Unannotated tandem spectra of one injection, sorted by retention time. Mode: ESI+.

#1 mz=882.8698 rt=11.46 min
135.0024 23
158.9609 16
200.9506 21
226.9528 66
269.9821 10
270.9025 10
270.9366 11
270.9760 100
336.9089 10
336.9360 13
362.9299 19
406.9507 16
474.9243 20
474.9595 11

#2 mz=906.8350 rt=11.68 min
158.9671 14
226.9518 100
227.9521 6
270.9810 5
294.9368 16
362.8570 5
362.9248 25
430.9061 26
498.9089 8

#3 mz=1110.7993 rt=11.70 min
135.0098 10
158.9550 11
226.9536 100
227.9527 10
270.9748 14
294.9400 16
298.0187 9
362.9215 66
430.9083 88
431.9109 11
498.8988 46
566.8833 46
634.8532 17
634.8928 16

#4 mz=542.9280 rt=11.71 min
134.0176 7
135.0008 100
135.9637 5
158.0077 7
158.9610 11
200.9530 21
202.9899 7
204.0558 9
205.0135 7
268.9559 7
270.9699 14
321.1151 6
408.1844 6
541.3704 6

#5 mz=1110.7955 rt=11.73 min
158.9637 13
226.9509 100
270.9772 13
294.9324 11
362.9226 62
404.9019 10
430.8373 12
430.9096 78
498.9005 28
566.8575 16
566.8972 35
634.8715 19
702.8336 10
702.8759 15

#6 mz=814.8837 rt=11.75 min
134.9833 10
135.0025 22
158.9627 13
184.0754 8
200.9532 26
202.9809 14
226.9492 49
270.9199 17
270.9769 100
271.9940 9
336.9149 16
362.9250 14
406.9638 11
474.9461 9

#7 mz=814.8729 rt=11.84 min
134.9800 6
135.0056 45
158.9622 15
200.9502 14
226.9507 61
268.9422 7
268.9680 8
269.9992 6
270.9779 100
294.9347 10
362.9257 12
406.9504 15
430.9096 11
472.9514 7

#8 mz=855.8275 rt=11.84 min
134.0172 9
158.9606 12
176.0654 13
226.9520 100
243.9367 13
270.9804 9
294.9324 17
310.0107 9
312.0477 15
314.0341 7
362.9120 21
379.9122 9
430.9227 15
447.9065 15

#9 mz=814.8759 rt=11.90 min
135.0018 24
158.9678 10
176.0192 6
176.0683 7
200.9532 21
226.9525 77
268.9672 6
269.9753 9
270.9781 100
272.0981 9
336.9122 13
338.9712 9
456.9512 7
474.9311 10

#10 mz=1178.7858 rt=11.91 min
226.9497 88
270.9775 16
294.9282 16
312.0470 15
362.9243 50
430.8455 15
430.9158 100
498.9003 27
499.8920 15
566.8886 40
567.8877 14
634.8751 29
702.8520 22
770.8491 17

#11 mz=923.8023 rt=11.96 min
176.0657 18
226.9494 100
227.9508 9
243.9128 9
270.9755 10
294.9399 12
311.9249 10
312.0384 19
362.8827 9
362.9173 19
430.9149 16
447.9047 18
448.9352 10
474.9490 9

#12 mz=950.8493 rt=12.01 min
134.0147 10
158.9629 23
200.9587 13
226.9251 20
226.9523 70
270.9766 100
294.9333 10
336.9172 17
338.9692 11
362.9281 11
404.9152 9
406.9261 17
406.9552 22
474.9450 20

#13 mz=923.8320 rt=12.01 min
158.9663 17
200.9548 9
226.8921 9
226.9505 100
243.9369 25
244.9783 11
270.9718 15
311.0129 9
312.0450 10
362.9235 35
379.8962 9
430.9091 26
447.9016 13
583.8746 9

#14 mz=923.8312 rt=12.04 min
158.9686 27
226.9130 15
226.9559 100
227.9378 15
243.9371 14
244.9649 11
270.9804 10
294.9279 14
311.9271 11
315.0000 10
362.9298 22
420.8857 10
430.9058 16
447.9044 12

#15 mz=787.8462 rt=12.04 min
135.0032 12
158.9637 14
176.0596 9
184.0743 20
216.8997 6
216.9198 9
226.9514 100
242.9301 6
243.9423 33
311.0075 10
311.9259 14
435.8972 8
447.8940 9
448.9427 7

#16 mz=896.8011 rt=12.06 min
135.0037 14
158.9635 16
200.9412 12
216.9245 34
218.9204 12
226.9498 100
227.9539 11
270.9803 24
336.9220 12
352.8785 16
352.9097 11
362.9208 24
420.8869 28
430.9072 16

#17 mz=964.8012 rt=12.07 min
158.9553 10
158.9685 13
216.9279 18
226.9485 100
270.9694 13
294.9326 13
352.8846 20
354.8944 15
362.9343 22
420.8857 24
430.9135 17
474.9244 8
488.8642 10
608.8699 10

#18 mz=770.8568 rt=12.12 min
158.9664 28
216.9180 5
226.9520 100
227.9516 8
294.9358 8
362.9278 13
430.9182 6

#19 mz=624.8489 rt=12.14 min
158.9636 21
200.9555 9
216.9224 38
218.9211 13
226.9512 47
303.9182 4
413.9514 4
475.9881 6
477.9931 7
540.0080 8
558.0201 8
621.8676 5
622.0262 100
623.0299 18

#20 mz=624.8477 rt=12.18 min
158.9642 18
200.9507 18
216.9230 30
226.9501 41
331.9518 9
475.9684 6
477.9903 10
540.0035 27
541.0025 8
558.0038 7
558.0300 8
621.8965 7
622.0288 100
623.0276 20

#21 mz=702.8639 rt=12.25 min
158.9629 23
226.9506 100
294.9367 6
362.9227 10
430.9125 4

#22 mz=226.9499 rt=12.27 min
134.9599 5
137.0863 5
142.9577 5
148.0921 4
157.0735 5
162.9478 5
162.9922 100
163.9895 8
164.9901 39
173.9968 10

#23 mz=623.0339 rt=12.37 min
329.9580 12
351.9639 12
353.9600 10
393.9696 30
395.9706 9
413.9752 28
415.9675 14
455.9827 22
475.9886 39
477.9915 40
539.9999 100
541.0030 11
558.0216 48
623.0341 94

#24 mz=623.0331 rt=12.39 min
269.9374 10
331.9514 13
351.9567 13
353.9592 11
393.9742 27
413.9782 18
415.9693 15
455.9900 17
475.9953 23
477.9872 47
540.0073 100
541.0054 14
558.0126 32
623.0291 94

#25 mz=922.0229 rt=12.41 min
184.0493 5
184.0729 6
194.9358 7
200.9598 6
226.9510 14
278.8943 6
301.1582 6
306.8862 6
337.2777 6
502.7714 6
567.6686 5
612.2098 6
917.7327 6
922.0169 100

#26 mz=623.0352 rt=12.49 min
289.9368 9
331.9533 16
351.9580 9
393.9708 27
413.9797 18
415.9728 16
455.9841 23
457.9844 8
475.9936 24
477.9879 40
540.0060 98
541.0011 11
558.0134 30
623.0342 100

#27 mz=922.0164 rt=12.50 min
184.0634 4
262.9143 4
294.9341 4
301.1431 17
303.1530 3
508.8518 4
711.9055 5
739.9127 4
922.0162 100

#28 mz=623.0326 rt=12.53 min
289.9384 8
331.9511 9
351.9636 9
393.9677 21
413.9754 16
415.9734 15
455.9897 22
457.9761 6
475.9896 23
477.9864 40
540.0042 100
541.0049 12
558.0115 32
623.0308 87

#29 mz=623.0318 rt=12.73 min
289.9426 7
331.9522 14
351.9590 12
393.9702 27
413.9765 20
415.9708 15
455.9865 19
457.9823 7
475.9927 26
477.9904 42
540.0064 100
541.0110 11
558.0168 36
623.0331 89

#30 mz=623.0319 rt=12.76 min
289.9423 7
331.9513 13
351.9539 8
393.9696 27
413.9771 15
415.9734 15
455.9876 18
457.9817 8
475.9922 26
477.9874 43
540.0065 100
541.0067 9
558.0158 40
623.0315 92

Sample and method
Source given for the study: animalia
Instrument: maXis
Preparation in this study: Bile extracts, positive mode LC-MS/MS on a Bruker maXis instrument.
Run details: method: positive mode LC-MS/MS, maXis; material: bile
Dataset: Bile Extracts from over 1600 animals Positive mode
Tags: Bile Acids, Animals, Bile Salts
